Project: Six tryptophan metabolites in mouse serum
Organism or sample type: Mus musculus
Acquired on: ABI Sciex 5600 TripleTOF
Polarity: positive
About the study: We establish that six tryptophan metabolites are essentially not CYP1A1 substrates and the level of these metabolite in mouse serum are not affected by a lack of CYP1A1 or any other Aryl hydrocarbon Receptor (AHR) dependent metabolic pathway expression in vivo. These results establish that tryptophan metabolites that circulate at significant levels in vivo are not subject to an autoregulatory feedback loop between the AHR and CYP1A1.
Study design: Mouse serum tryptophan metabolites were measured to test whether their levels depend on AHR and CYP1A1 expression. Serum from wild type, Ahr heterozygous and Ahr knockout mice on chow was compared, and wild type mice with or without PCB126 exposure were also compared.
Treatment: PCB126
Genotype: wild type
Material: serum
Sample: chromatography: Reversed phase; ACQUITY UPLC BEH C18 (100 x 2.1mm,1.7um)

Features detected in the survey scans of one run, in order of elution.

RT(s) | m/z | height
295 | 300.151 | 1.3e2
295 | 138.974 | 1.3e2
295 | 561.327 | 1.1e2
295 | 156.042 | 1.0e2
297 | 317.120 | 4.9e2
297 | 641.448 | 4.5e2
297 | 369.194 | 3.3e2
297 | 286.135 | 3.1e2
297 | 371.098 | 2.9e2
297 | 216.129 | 2.7e2
297 | 545.330 | 2.7e2
297 | 498.331 | 2.6e2
297 | 172.977 | 2.3e2
297 | 423.262 | 2.1e2
297 | 258.887 | 2.0e2
297 | 476.291 | 1.8e2
297 | 214.017 | 1.8e2
297 | 313.127 | 1.6e2
297 | 82.013 | 1.3e2
297 | 372.104 | 1.2e2
299 | 223.097 | 2.6e2
299 | 275.163 | 1.5e2
302 | 130.159 | 6.9e2
302 | 663.431 | 1.3e2
304 | 377.146 | 1.7e3
304 | 268.152 | 4.1e2
304 | 279.095 | 3.3e2
307 | 115.075 | 2.6e2
307 | 358.195 | 2.0e2
307 | 439.103 | 1.7e2
307 | 470.332 | 1.7e2
307 | 155.106 | 1.6e2
307 | 561.356 | 1.5e2
307 | 533.033 | 1.2e2
307 | 119.086 | 1.2e2
307 | 388.206 | 1.1e2
307 | 225.075 | 9.7e1
309 | 253.105 | 1.1e3
309 | 332.096 | 5.2e2
309 | 185.079 | 5.1e2
309 | 627.429 | 4.6e2
309 | 195.101 | 4.4e2
309 | 177.091 | 3.6e2
309 | 289.200 | 3.5e2
309 | 145.929 | 3.5e2
309 | 591.371 | 3.3e2
309 | 331.169 | 3.3e2
309 | 512.346 | 3.2e2
309 | 190.933 | 3.1e2
309 | 184.060 | 3.1e2
309 | 307.118 | 3.0e2
309 | 437.276 | 3.0e2
309 | 473.273 | 3.0e2
309 | 142.962 | 3.0e2
309 | 313.907 | 2.9e2
309 | 440.322 | 2.7e2
309 | 148.933 | 2.2e2
309 | 263.140 | 2.1e2
309 | 485.353 | 1.9e2
309 | 185.926 | 1.7e2
309 | 528.377 | 1.6e2
309 | 115.963 | 1.5e2
309 | 171.063 | 1.4e2
309 | 140.962 | 1.3e2
309 | 223.989 | 1.2e2
309 | 75.044 | 1.1e2
311 | 373.184 | 1.2e2
311 | 139.986 | 8.8e1
314 | 211.094 | 1.3e3
314 | 153.091 | 4.0e2
314 | 368.273 | 2.2e2
314 | 371.102 | 1.8e2
316 | 257.100 | 1.6e3
316 | 447.094 | 2.8e2
316 | 258.140 | 2.5e2
316 | 244.124 | 1.7e2
316 | 181.926 | 1.6e2
316 | 382.280 | 1.6e2
316 | 506.340 | 1.6e2
316 | 303.883 | 1.6e2
316 | 193.084 | 1.4e2
318 | 217.106 | 1.4e3
318 | 332.134 | 4.1e2
318 | 82.996 | 4.0e2
318 | 396.262 | 3.5e2
318 | 526.366 | 3.4e2
318 | 699.487 | 3.0e2
318 | 275.889 | 2.4e2
318 | 272.155 | 2.3e2
318 | 293.854 | 2.2e2
318 | 496.339 | 2.2e2
318 | 628.434 | 2.2e2
318 | 531.314 | 2.2e2
318 | 310.230 | 2.1e2
318 | 649.413 | 1.9e2
318 | 299.183 | 1.7e2
318 | 167.069 | 1.7e2
318 | 209.117 | 1.6e2
318 | 89.507 | 1.1e2
318 | 641.158 | 9.4e1
